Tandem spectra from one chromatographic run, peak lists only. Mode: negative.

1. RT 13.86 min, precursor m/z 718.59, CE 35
mz <- c(254.49, 255.36, 255.69, 281.61, 340.70, 384.36, 462.00, 479.73, 515.67, 530.45, 718.62)
intensity <- c(100, 10, 3, 3, 3, 8, 10, 14, 6, 5, 11)

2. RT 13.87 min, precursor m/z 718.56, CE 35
mz <- c(254.65, 281.79, 366.49, 381.43, 384.56, 386.54, 438.48, 466.77, 474.39, 482.29, 538.47)
intensity <- c(100, 9, 4, 8, 3, 6, 10, 5, 5, 5, 4)

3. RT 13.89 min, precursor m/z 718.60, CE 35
mz <- c(254.57, 282.82, 374.43, 400.58, 414.39, 420.41, 479.76, 542.52, 554.52, 598.45, 618.60, 678.60)
intensity <- c(100, 4, 4, 3, 2, 2, 10, 6, 7, 4, 2, 3)

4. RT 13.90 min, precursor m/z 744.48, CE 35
mz <- c(254.63, 280.64, 281.11, 281.60, 282.62, 308.76, 396.50, 438.51, 466.36, 471.60, 479.78, 505.82, 704.53, 744.30)
intensity <- c(76, 100, 15, 5, 15, 5, 3, 9, 3, 5, 21, 24, 4, 27)

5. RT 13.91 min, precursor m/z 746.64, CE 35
mz <- c(280.72, 281.55, 310.46, 320.73, 482.31, 500.48, 514.36, 522.51, 526.50, 646.64, 686.54, 726.70, 746.31, 746.71)
intensity <- c(28, 50, 28, 56, 44, 28, 28, 39, 89, 28, 28, 44, 33, 100)

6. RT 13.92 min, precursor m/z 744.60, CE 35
mz <- c(252.74, 254.64, 280.54, 281.52, 282.53, 308.72, 461.82, 464.44, 479.74, 487.67, 498.38, 505.80, 744.27)
intensity <- c(6, 61, 100, 8, 41, 8, 9, 3, 20, 5, 3, 26, 61)

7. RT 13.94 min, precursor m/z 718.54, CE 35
mz <- c(254.62, 304.56, 466.24, 479.82, 718.31)
intensity <- c(100, 5, 6, 6, 11)

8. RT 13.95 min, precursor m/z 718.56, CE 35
mz <- c(254.61, 336.60, 479.73, 538.30, 554.72, 578.22, 598.62, 658.65, 718.37)
intensity <- c(100, 12, 39, 2, 6, 5, 2, 4, 17)

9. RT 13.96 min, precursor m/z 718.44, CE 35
mz <- c(254.57, 281.64, 461.80, 479.75, 554.41, 617.45, 699.00, 718.31)
intensity <- c(100, 5, 4, 8, 5, 4, 3, 13)

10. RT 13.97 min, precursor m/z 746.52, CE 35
mz <- c(254.75, 281.76, 282.52, 306.46, 316.19, 370.72, 380.28, 400.56, 417.99, 462.48, 524.47, 562.63, 686.86, 746.35)
intensity <- c(100, 30, 12, 13, 12, 20, 17, 16, 16, 17, 13, 13, 11, 54)

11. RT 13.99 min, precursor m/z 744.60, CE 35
mz <- c(254.63, 280.67, 316.41, 338.47, 344.43, 384.62, 402.27, 405.36, 412.29, 498.69)
intensity <- c(45, 100, 8, 13, 4, 5, 4, 10, 4, 10)

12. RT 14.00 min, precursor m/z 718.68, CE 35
mz <- c(254.57, 255.60, 328.38, 378.48, 386.42, 461.71, 464.57, 479.70, 486.37, 554.39, 578.46, 610.66, 658.70, 718.99)
intensity <- c(100, 15, 10, 2, 3, 5, 3, 13, 3, 8, 7, 3, 3, 5)

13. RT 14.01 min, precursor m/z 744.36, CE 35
mz <- c(254.66, 280.62, 282.60, 308.64, 352.39, 458.43, 459.70, 470.42, 479.67, 505.87, 539.79, 657.42, 657.90, 744.24)
intensity <- c(65, 100, 6, 11, 4, 4, 2, 2, 23, 27, 7, 4, 3, 43)

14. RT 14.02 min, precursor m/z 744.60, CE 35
mz <- c(254.22, 254.78, 280.53, 282.75, 429.15, 438.80, 460.42, 496.46)
intensity <- c(3, 20, 100, 16, 3, 5, 4, 4)

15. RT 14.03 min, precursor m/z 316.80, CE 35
mz <- c(116.22, 166.18, 172.68, 192.37, 210.39, 211.93, 228.40, 232.29, 256.17, 268.39, 274.30, 276.43, 296.25, 316.51)
intensity <- c(8, 10, 9, 11, 22, 15, 14, 66, 34, 8, 31, 17, 16, 100)

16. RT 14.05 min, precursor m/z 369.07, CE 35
mz <- c(204.32, 224.33, 244.29, 264.22, 288.23, 300.46, 304.38, 304.84, 306.85, 308.46, 324.35, 328.42, 348.37, 350.41)
intensity <- c(23, 14, 40, 30, 17, 14, 18, 15, 16, 46, 15, 100, 69, 12)

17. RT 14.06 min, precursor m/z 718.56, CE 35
mz <- c(254.67, 255.68, 352.57, 402.24, 414.48, 478.55, 479.75, 494.85, 534.47, 554.52, 558.52, 678.53, 718.19, 718.83)
intensity <- c(100, 3, 3, 5, 3, 3, 7, 2, 2, 3, 3, 2, 6, 4)

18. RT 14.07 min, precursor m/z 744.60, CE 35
mz <- c(254.56, 280.54, 281.80, 308.83, 479.61, 500.38, 505.80, 524.51, 536.46, 598.64, 624.60, 744.26, 744.71)
intensity <- c(68, 100, 13, 5, 5, 7, 23, 19, 7, 4, 3, 25, 9)

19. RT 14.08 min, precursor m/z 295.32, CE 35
mz <- c(144.45, 150.25, 171.28, 206.19, 206.88, 210.27, 234.03, 254.52, 274.34, 274.68, 275.01, 295.56)
intensity <- c(19, 19, 14, 8, 57, 8, 70, 16, 100, 8, 24, 49)

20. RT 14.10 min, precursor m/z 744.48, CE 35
mz <- c(254.65, 280.63, 281.79, 282.96, 308.66, 372.72, 377.54, 479.64, 502.55, 505.99, 512.43, 556.59, 604.53, 744.26)
intensity <- c(49, 100, 4, 16, 10, 5, 5, 6, 4, 16, 10, 8, 7, 28)

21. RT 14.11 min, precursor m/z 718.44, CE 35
mz <- c(254.57, 282.69, 300.24, 356.59, 414.37, 440.35, 452.49, 479.70, 578.76, 618.54, 718.39)
intensity <- c(100, 3, 3, 3, 3, 2, 7, 25, 5, 2, 9)

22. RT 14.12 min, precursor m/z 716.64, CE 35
mz <- c(254.65, 280.65, 326.42, 354.60, 424.66, 425.36, 428.28, 451.61, 454.17, 461.97, 473.59, 504.36, 532.44, 716.25)
intensity <- c(43, 100, 9, 15, 7, 10, 20, 9, 13, 25, 7, 7, 16, 71)

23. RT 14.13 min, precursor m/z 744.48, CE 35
mz <- c(254.60, 280.65, 281.46, 282.71, 308.67, 442.29, 461.66, 479.65, 505.79, 558.47, 744.24)
intensity <- c(35, 100, 9, 20, 3, 3, 2, 7, 8, 4, 28)

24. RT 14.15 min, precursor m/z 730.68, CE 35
mz <- c(254.55, 362.64, 392.28, 402.53, 410.52, 419.16, 422.52, 426.57, 463.58, 464.74, 465.72, 476.49, 491.99, 730.41)
intensity <- c(42, 11, 13, 18, 11, 25, 11, 14, 37, 13, 25, 11, 58, 100)

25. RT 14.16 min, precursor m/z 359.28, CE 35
mz <- c(202.70, 214.06, 232.26, 234.63, 254.40, 274.34, 278.30, 294.48, 298.21, 312.56, 316.34, 318.39, 338.48, 359.59)
intensity <- c(9, 15, 25, 9, 39, 53, 11, 8, 44, 14, 100, 65, 55, 15)

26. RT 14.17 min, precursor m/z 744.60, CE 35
mz <- c(254.74, 280.69, 281.62, 282.26, 320.18, 376.55, 440.30, 479.65, 487.76, 505.73, 520.54, 623.54, 724.99, 744.68)
intensity <- c(57, 100, 13, 23, 5, 4, 3, 28, 9, 4, 9, 3, 8, 12)

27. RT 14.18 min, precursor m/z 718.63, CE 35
mz <- c(254.68, 255.41, 402.64, 424.58, 428.41, 478.52, 479.84, 494.70, 498.60, 534.45, 554.65, 558.44, 658.84, 718.43)
intensity <- c(100, 18, 5, 12, 12, 5, 15, 5, 8, 5, 11, 4, 5, 36)

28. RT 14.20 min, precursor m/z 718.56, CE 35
mz <- c(254.52, 255.66, 256.63, 334.25, 350.31, 461.81, 474.68, 479.80, 514.55, 524.65, 544.65, 609.51, 638.52, 718.17)
intensity <- c(100, 9, 3, 3, 4, 17, 6, 29, 4, 4, 7, 4, 4, 17)

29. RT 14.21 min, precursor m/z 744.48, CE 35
mz <- c(251.94, 254.47, 280.74, 281.32, 282.66, 358.23, 479.64, 505.79, 744.16)
intensity <- c(9, 68, 100, 6, 4, 3, 16, 7, 62)

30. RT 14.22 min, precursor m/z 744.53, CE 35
mz <- c(254.51, 257.43, 280.62, 281.64, 282.62, 456.60, 461.65, 470.21, 479.82, 505.87, 598.64, 664.49, 744.16, 744.70)
intensity <- c(69, 5, 100, 6, 10, 26, 13, 5, 16, 9, 4, 5, 11, 13)

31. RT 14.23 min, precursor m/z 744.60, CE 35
mz <- c(254.54, 255.54, 280.71, 282.33, 298.15, 400.52, 432.48, 452.31, 464.34, 494.64, 664.23, 664.87)
intensity <- c(26, 3, 100, 6, 8, 4, 5, 5, 3, 3, 3, 9)

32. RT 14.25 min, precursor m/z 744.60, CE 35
mz <- c(254.20, 254.62, 280.64, 281.76, 282.62, 346.41, 434.48, 436.43, 460.56, 474.56, 479.75, 506.01, 564.66, 744.21)
intensity <- c(30, 47, 100, 36, 45, 4, 7, 18, 24, 11, 18, 26, 24, 51)

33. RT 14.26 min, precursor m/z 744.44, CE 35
mz <- c(168.02, 254.72, 280.58, 281.46, 282.07, 282.58, 366.29, 396.39, 461.66, 474.26, 479.72, 505.57, 616.66, 744.31)
intensity <- c(10, 100, 86, 20, 11, 14, 18, 12, 4, 5, 28, 22, 4, 23)

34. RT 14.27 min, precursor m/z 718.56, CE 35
mz <- c(167.47, 254.51, 255.77, 302.49, 328.22, 390.31, 404.52, 435.37, 479.78, 486.52, 494.69, 514.36, 598.49, 718.37)
intensity <- c(4, 100, 4, 3, 3, 8, 4, 4, 18, 6, 5, 10, 4, 45)

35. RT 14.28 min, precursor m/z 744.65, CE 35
mz <- c(254.64, 255.44, 280.63, 282.84, 400.48, 429.54, 436.38, 479.68, 487.71, 500.37, 505.79, 536.51, 624.62, 744.31)
intensity <- c(62, 13, 100, 12, 6, 9, 6, 17, 5, 9, 12, 5, 9, 47)

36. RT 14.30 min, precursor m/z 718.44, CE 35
mz <- c(254.59, 314.21, 464.46, 466.33, 479.70, 512.31, 519.36, 672.02, 718.09)
intensity <- c(100, 5, 5, 14, 20, 7, 3, 8, 8)

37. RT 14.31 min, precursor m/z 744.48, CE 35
mz <- c(167.29, 252.53, 254.50, 255.42, 280.59, 281.39, 282.41, 398.52, 416.79, 460.22, 479.76, 505.87, 703.80, 744.23)
intensity <- c(5, 2, 64, 7, 100, 11, 7, 7, 5, 5, 10, 2, 6, 31)

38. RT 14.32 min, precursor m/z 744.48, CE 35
mz <- c(254.64, 280.50, 282.35, 318.33, 332.25, 474.52, 479.76, 481.32, 487.61, 496.45, 505.69, 584.62, 664.74, 744.22)
intensity <- c(69, 76, 23, 3, 3, 4, 19, 8, 5, 12, 14, 4, 6, 100)

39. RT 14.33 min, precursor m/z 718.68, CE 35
mz <- c(254.68, 312.55, 358.46, 374.33, 376.92, 380.42, 385.41, 388.63, 394.23, 410.80, 426.17, 434.61, 512.43, 540.49)
intensity <- c(100, 4, 5, 3, 7, 6, 3, 3, 6, 8, 3, 3, 10, 7)

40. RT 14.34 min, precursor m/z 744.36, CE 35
mz <- c(254.68, 259.83, 280.57, 282.24, 282.78, 301.32, 309.76, 315.52, 474.58, 479.77, 494.54, 505.74, 700.46, 744.19)
intensity <- c(97, 2, 100, 3, 3, 3, 4, 10, 4, 24, 3, 6, 4, 49)

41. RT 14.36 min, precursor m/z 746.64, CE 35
mz <- c(254.70, 280.82, 282.42, 370.49, 374.88, 388.66, 396.49, 482.62, 502.57, 506.65, 507.78, 602.45, 686.70, 746.33)
intensity <- c(100, 26, 39, 7, 6, 7, 12, 10, 10, 9, 42, 10, 11, 60)

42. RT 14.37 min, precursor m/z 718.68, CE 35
mz <- c(254.59, 340.26, 396.42, 474.36, 479.67, 494.51, 502.46, 514.57, 532.61, 550.39, 574.66, 678.72, 700.42, 718.85)
intensity <- c(100, 3, 6, 3, 12, 2, 3, 7, 3, 3, 4, 3, 3, 4)

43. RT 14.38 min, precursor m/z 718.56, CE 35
mz <- c(226.94, 254.64, 255.56, 366.24, 410.52, 443.40, 452.64, 479.76, 494.64, 514.54, 590.63, 650.52, 700.65, 718.21)
intensity <- c(6, 100, 7, 6, 4, 5, 5, 23, 3, 6, 6, 3, 5, 18)

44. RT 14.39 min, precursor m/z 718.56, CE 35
mz <- c(252.54, 254.61, 255.38, 302.44, 332.40, 343.12, 390.43, 428.40, 454.47, 470.47, 479.87, 578.52, 594.60, 718.20)
intensity <- c(6, 100, 6, 3, 3, 5, 3, 4, 3, 4, 14, 3, 3, 32)

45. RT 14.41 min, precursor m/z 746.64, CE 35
mz <- c(254.68, 255.23, 281.48, 282.45, 298.32, 354.30, 362.64, 370.32, 372.39, 474.40, 507.82, 562.41, 620.43, 685.50)
intensity <- c(100, 24, 17, 96, 9, 10, 13, 15, 9, 11, 31, 45, 12, 13)

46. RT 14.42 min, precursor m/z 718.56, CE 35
mz <- c(254.57, 324.27, 390.45, 398.51, 425.46, 479.75, 492.63, 500.39, 514.37, 558.76, 638.40, 678.79, 718.67)
intensity <- c(100, 2, 4, 5, 2, 20, 4, 2, 2, 4, 2, 6, 14)

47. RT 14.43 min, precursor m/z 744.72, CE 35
mz <- c(254.50, 280.66, 281.87, 310.68, 422.64, 426.42, 440.49, 479.76, 498.39, 505.83, 624.55, 684.54, 704.71, 744.82)
intensity <- c(58, 100, 8, 7, 8, 7, 11, 21, 6, 11, 7, 12, 15, 12)

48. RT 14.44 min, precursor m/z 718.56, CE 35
mz <- c(254.67, 256.49, 354.30, 358.63, 405.61, 412.52, 461.54, 479.85, 494.34, 514.65, 532.54, 558.72, 658.67, 678.59)
intensity <- c(100, 3, 3, 3, 3, 6, 5, 13, 4, 3, 7, 11, 11, 5)

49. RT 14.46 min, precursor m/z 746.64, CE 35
mz <- c(254.49, 282.61, 346.22, 389.61, 461.88, 474.33, 489.62, 490.47, 498.60, 507.79, 522.57, 556.50, 626.65, 746.32)
intensity <- c(100, 46, 11, 10, 14, 11, 15, 13, 11, 40, 13, 12, 12, 37)

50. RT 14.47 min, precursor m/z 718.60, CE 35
mz <- c(254.50, 416.22, 424.35, 455.04, 456.32, 466.44, 479.88, 514.92, 530.70, 598.58, 638.55, 658.57, 718.24, 718.80)
intensity <- c(100, 7, 6, 22, 5, 6, 21, 5, 9, 13, 7, 11, 6, 20)

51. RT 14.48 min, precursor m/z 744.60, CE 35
mz <- c(254.38, 280.59, 282.84, 302.64, 313.31, 322.38, 350.46, 465.24, 505.80, 534.64, 664.44, 684.53, 724.53, 744.34)
intensity <- c(65, 100, 15, 11, 21, 16, 30, 30, 16, 15, 30, 19, 44, 46)

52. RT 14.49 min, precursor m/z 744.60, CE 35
mz <- c(254.54, 280.65, 312.16, 374.52, 432.15, 461.94, 478.73, 479.79, 492.26, 505.91, 600.48, 644.48, 684.70, 744.32)
intensity <- c(59, 100, 12, 10, 6, 22, 7, 25, 14, 44, 12, 12, 10, 51)

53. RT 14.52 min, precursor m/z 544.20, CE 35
mz <- c(310.86, 339.51, 355.37, 359.40, 375.48, 379.53, 399.47, 403.43, 423.48, 443.43, 463.48, 483.49, 503.52, 523.44)
intensity <- c(58, 37, 66, 65, 38, 59, 35, 62, 64, 71, 90, 100, 70, 83)

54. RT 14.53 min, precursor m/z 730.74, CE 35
mz <- c(254.69, 380.28, 382.40, 383.16, 390.42, 402.64, 412.28, 418.48, 421.28, 458.41, 466.52, 472.57, 476.43, 486.49)
intensity <- c(42, 18, 39, 20, 21, 100, 19, 23, 17, 26, 17, 34, 17, 19)

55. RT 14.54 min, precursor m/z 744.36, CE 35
mz <- c(167.52, 254.69, 280.55, 281.81, 282.77, 329.31, 376.41, 411.45, 461.80, 479.63, 490.41, 505.78, 519.40, 744.19)
intensity <- c(11, 42, 100, 14, 10, 4, 4, 4, 8, 19, 4, 7, 8, 36)

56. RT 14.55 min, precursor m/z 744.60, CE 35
mz <- c(254.52, 255.48, 280.59, 282.59, 308.69, 316.56, 444.24, 479.76, 504.53, 505.72, 536.54, 590.58, 620.52, 684.36)
intensity <- c(97, 6, 100, 11, 4, 11, 6, 9, 6, 11, 3, 2, 14, 6)

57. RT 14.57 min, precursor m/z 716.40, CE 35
mz <- c(139.53, 254.57, 280.56, 325.32, 344.59, 377.28, 379.20, 384.60, 391.56, 451.60, 472.68, 477.36, 696.48, 716.31)
intensity <- c(8, 88, 55, 8, 19, 8, 17, 10, 11, 21, 13, 11, 15, 100)

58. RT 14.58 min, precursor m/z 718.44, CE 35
mz <- c(254.68, 282.48, 312.48, 461.76, 470.37, 474.30, 479.74, 488.27, 514.35, 520.35, 574.49, 578.49, 628.65, 718.18)
intensity <- c(100, 7, 5, 5, 4, 6, 10, 4, 4, 3, 3, 3, 7, 26)

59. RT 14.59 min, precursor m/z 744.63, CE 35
mz <- c(254.44, 254.85, 280.57, 282.60, 324.72, 450.59, 479.82, 487.67, 496.40, 505.92, 518.59, 534.60, 602.65, 744.77)
intensity <- c(27, 5, 100, 18, 6, 13, 8, 9, 10, 15, 4, 6, 5, 7)

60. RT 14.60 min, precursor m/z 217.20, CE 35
mz <- c(120.18, 130.34, 138.24, 148.54, 152.33, 154.39, 156.31, 174.23, 176.42, 184.35, 188.90, 196.27, 198.66, 217.18)
intensity <- c(6, 17, 15, 11, 16, 32, 100, 8, 25, 10, 15, 23, 6, 65)

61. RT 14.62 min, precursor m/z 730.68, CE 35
mz <- c(254.65, 364.37, 400.44, 402.62, 420.38, 473.91, 491.86, 506.49, 522.38, 544.51, 570.47, 590.62, 710.69, 730.66)
intensity <- c(100, 13, 14, 19, 14, 23, 67, 27, 14, 14, 26, 15, 28, 30)

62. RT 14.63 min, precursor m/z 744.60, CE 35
mz <- c(254.62, 255.57, 280.55, 282.60, 388.51, 448.35, 480.00, 480.46, 505.89, 580.27, 604.51, 683.73, 704.80, 744.77)
intensity <- c(24, 7, 100, 9, 7, 4, 4, 4, 6, 5, 4, 12, 8, 5)

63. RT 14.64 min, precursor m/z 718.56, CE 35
mz <- c(254.53, 255.23, 322.13, 353.21, 372.30, 479.77, 522.53, 534.63, 554.73, 598.49, 658.64, 698.66, 718.18, 718.66)
intensity <- c(100, 30, 17, 6, 12, 52, 10, 6, 9, 14, 10, 10, 41, 9)

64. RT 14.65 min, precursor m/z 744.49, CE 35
mz <- c(254.87, 280.68, 281.73, 478.26, 479.71, 505.71, 514.46, 519.36, 520.56, 556.48, 577.44, 604.58, 744.37)
intensity <- c(66, 100, 31, 2, 26, 4, 12, 11, 9, 9, 7, 6, 26)

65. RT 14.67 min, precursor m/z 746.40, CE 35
mz <- c(254.62, 282.60, 283.19, 324.60, 366.39, 382.56, 408.32, 439.34, 498.24, 518.51, 521.49, 537.50, 666.36, 746.63)
intensity <- c(100, 19, 46, 13, 6, 6, 8, 17, 18, 7, 8, 11, 13, 7)

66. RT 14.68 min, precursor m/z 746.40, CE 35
mz <- c(254.67, 282.67, 403.62, 435.68, 441.58, 458.53, 507.84, 537.60, 601.59, 638.69, 666.33, 686.49, 746.33)
intensity <- c(100, 44, 11, 14, 3, 5, 17, 3, 2, 5, 5, 5, 19)

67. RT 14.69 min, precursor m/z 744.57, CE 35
mz <- c(254.61, 280.60, 281.82, 282.47, 352.48, 354.47, 411.43, 476.48, 479.75, 507.88, 578.55, 600.62, 744.28, 744.93)
intensity <- c(100, 92, 8, 19, 10, 8, 4, 10, 19, 15, 6, 7, 39, 6)

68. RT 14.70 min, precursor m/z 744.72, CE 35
mz <- c(254.60, 280.58, 281.64, 282.73, 376.08, 474.50, 478.49, 479.84, 494.33, 505.66, 514.08, 520.42, 584.29, 744.71)
intensity <- c(62, 100, 10, 12, 12, 20, 10, 13, 8, 32, 7, 11, 9, 33)

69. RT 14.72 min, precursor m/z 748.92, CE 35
mz <- c(400.70, 432.41, 480.46, 484.49, 504.34, 520.47, 556.56, 588.50, 604.57, 608.48, 628.47, 688.57, 728.81, 748.72)
intensity <- c(27, 57, 27, 27, 34, 43, 37, 29, 24, 40, 29, 77, 40, 100)

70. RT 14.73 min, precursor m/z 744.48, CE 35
mz <- c(254.54, 280.78, 282.00, 282.78, 304.79, 375.00, 376.66, 396.30, 440.46, 477.91, 479.77, 505.69, 519.43, 744.27)
intensity <- c(52, 100, 2, 23, 8, 11, 6, 2, 2, 4, 8, 5, 6, 61)

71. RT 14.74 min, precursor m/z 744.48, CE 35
mz <- c(254.45, 280.63, 282.50, 282.82, 337.80, 429.19, 458.40, 479.76, 505.64, 506.14, 520.61, 664.76, 704.61, 744.30)
intensity <- c(72, 100, 9, 8, 8, 7, 8, 74, 9, 6, 8, 5, 8, 51)

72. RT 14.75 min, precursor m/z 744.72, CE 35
mz <- c(254.37, 280.63, 281.75, 330.38, 352.26, 370.50, 396.42, 442.41, 450.28, 479.77, 486.38, 534.57, 540.63, 600.51)
intensity <- c(29, 100, 13, 10, 24, 12, 18, 18, 10, 23, 11, 11, 15, 18)

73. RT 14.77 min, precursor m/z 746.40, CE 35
mz <- c(254.54, 282.65, 345.42, 351.14, 380.31, 390.36, 393.42, 407.54, 451.44, 480.41, 482.42, 511.58, 575.30, 580.63)
intensity <- c(100, 20, 5, 12, 7, 59, 10, 10, 10, 17, 10, 12, 10, 29)

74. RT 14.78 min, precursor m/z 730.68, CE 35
mz <- c(254.56, 402.73, 406.34, 442.35, 450.45, 473.87, 491.85, 504.45, 528.61, 546.48, 630.49, 710.63, 730.49, 731.07)
intensity <- c(84, 21, 12, 11, 12, 26, 100, 12, 12, 14, 12, 14, 60, 14)

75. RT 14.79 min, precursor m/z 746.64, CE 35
mz <- c(254.53, 282.88, 326.64, 354.60, 373.48, 405.63, 418.46, 425.27, 434.52, 454.25, 463.05, 472.37, 482.24, 558.32)
intensity <- c(100, 63, 29, 29, 22, 24, 48, 41, 19, 16, 22, 22, 41, 24)

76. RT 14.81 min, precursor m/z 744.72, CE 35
mz <- c(254.70, 280.54, 281.50, 282.52, 300.41, 318.44, 321.96, 368.61, 460.43, 461.28, 479.68, 500.46, 578.79, 744.65)
intensity <- c(32, 100, 7, 39, 7, 10, 8, 12, 13, 12, 18, 7, 16, 24)

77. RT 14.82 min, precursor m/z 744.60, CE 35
mz <- c(254.55, 280.58, 281.42, 282.74, 310.22, 356.31, 363.45, 373.34, 406.32, 416.28, 436.10, 470.45, 505.77, 744.50)
intensity <- c(80, 100, 6, 11, 11, 6, 11, 8, 14, 6, 15, 8, 6, 52)

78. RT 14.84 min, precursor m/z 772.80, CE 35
mz <- c(254.79, 280.57, 282.53, 308.67, 378.49, 384.84, 396.48, 404.25, 442.37, 461.68, 487.60, 507.87, 588.49, 672.71)
intensity <- c(17, 79, 18, 100, 47, 17, 23, 17, 20, 16, 16, 70, 18, 46)

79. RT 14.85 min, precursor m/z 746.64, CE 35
mz <- c(254.67, 255.82, 282.66, 283.78, 344.57, 363.15, 376.35, 462.60, 507.84, 540.50, 552.59, 564.60, 726.60, 746.24)
intensity <- c(100, 15, 84, 15, 12, 19, 20, 49, 27, 19, 20, 15, 48, 49)

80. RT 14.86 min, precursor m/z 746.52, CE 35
mz <- c(254.75, 255.39, 282.62, 330.61, 354.46, 376.20, 398.76, 435.62, 482.27, 507.84, 542.64, 546.45, 586.46, 746.17)
intensity <- c(100, 11, 22, 23, 11, 7, 11, 9, 10, 23, 15, 9, 8, 37)

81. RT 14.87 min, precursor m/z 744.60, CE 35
mz <- c(254.70, 280.63, 282.54, 338.39, 416.66, 426.58, 444.60, 477.93, 479.57, 480.49, 505.99, 600.68, 704.67, 744.24)
intensity <- c(56, 100, 2, 9, 6, 11, 10, 3, 15, 3, 5, 11, 3, 23)

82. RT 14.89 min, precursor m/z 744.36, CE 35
mz <- c(254.49, 255.78, 280.60, 281.12, 281.81, 282.53, 308.88, 330.36, 336.29, 479.85, 489.45, 560.45, 643.56, 744.25)
intensity <- c(58, 6, 100, 8, 8, 26, 20, 8, 6, 12, 9, 6, 9, 75)

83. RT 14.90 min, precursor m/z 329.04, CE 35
mz <- c(180.37, 200.26, 202.26, 204.32, 220.50, 228.56, 240.60, 244.62, 247.74, 268.33, 282.57, 288.35, 300.45, 308.44)
intensity <- c(15, 9, 11, 11, 11, 10, 13, 25, 10, 27, 14, 27, 15, 100)

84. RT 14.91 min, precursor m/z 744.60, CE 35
mz <- c(254.61, 280.59, 282.81, 436.47, 462.29, 476.52, 479.76, 498.55, 505.78, 507.50, 512.41, 580.77, 624.40, 744.39)
intensity <- c(74, 100, 12, 15, 5, 11, 9, 5, 9, 14, 6, 7, 20, 32)

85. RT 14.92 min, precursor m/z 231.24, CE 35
mz <- c(100.01, 116.48, 124.53, 140.19, 141.80, 142.21, 162.36, 163.94, 166.39, 170.26, 181.60, 182.27, 190.24, 210.32)
intensity <- c(8, 27, 9, 4, 3, 32, 12, 3, 4, 19, 7, 17, 44, 100)

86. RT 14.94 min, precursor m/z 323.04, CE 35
mz <- c(154.15, 170.31, 178.33, 198.44, 218.35, 234.42, 238.46, 242.32, 254.44, 258.42, 262.34, 278.78, 282.35, 302.35)
intensity <- c(7, 7, 6, 39, 20, 9, 14, 7, 10, 7, 27, 9, 41, 100)

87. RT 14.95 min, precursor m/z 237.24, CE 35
mz <- c(104.28, 132.08, 148.32, 152.31, 168.34, 170.28, 172.35, 176.25, 192.54, 193.31, 196.22, 208.21, 216.43, 237.60)
intensity <- c(4, 8, 9, 34, 3, 5, 13, 23, 23, 11, 13, 8, 100, 13)

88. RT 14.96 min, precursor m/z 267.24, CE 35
mz <- c(162.45, 178.31, 180.43, 182.27, 196.80, 198.46, 206.11, 206.67, 218.40, 222.49, 223.26, 226.36, 227.15, 246.36)
intensity <- c(24, 22, 20, 37, 16, 37, 29, 18, 33, 18, 15, 93, 35, 100)

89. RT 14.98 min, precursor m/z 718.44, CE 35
mz <- c(254.52, 281.36, 282.49, 324.45, 378.36, 414.36, 445.40, 461.85, 462.59, 466.92, 479.70, 577.63, 638.61, 718.26)
intensity <- c(100, 8, 10, 8, 9, 9, 8, 13, 8, 10, 35, 15, 9, 54)

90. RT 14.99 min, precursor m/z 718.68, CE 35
mz <- c(226.20, 254.52, 362.31, 396.29, 402.26, 474.39, 532.78, 558.81, 598.54, 638.57, 658.74, 678.75, 698.84, 718.39)
intensity <- c(22, 100, 10, 14, 20, 12, 11, 13, 11, 33, 13, 24, 21, 52)

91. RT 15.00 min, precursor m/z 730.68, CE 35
mz <- c(254.69, 300.20, 386.62, 402.61, 404.33, 446.43, 465.94, 473.86, 491.74, 526.52, 590.61, 630.68, 710.63, 730.69)
intensity <- c(100, 27, 24, 31, 19, 29, 52, 20, 88, 29, 24, 16, 46, 56)

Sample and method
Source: Mus musculus
Instrument: ABI Sciex 5500 QTrap
Study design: Lipidomics of mouse embryonic lenses at E18.5 comparing Gpx4 knockout with wild type to test how GPX4 loss affects phospholipids and oxidized phospholipids. Four pooled lens samples per genotype were each acquired with three scan types.
Sample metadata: method: EMS with IDA, negative mode, C18; material: embryonic eye lens; genotype: Gpx4 knockout; time: embryonic day 18.5; sample source: Eye lens tissue
Study: Deficiency in glutathione peroxidase 4 (GPX4) results in abnormal lens development and newborn cataract
Repository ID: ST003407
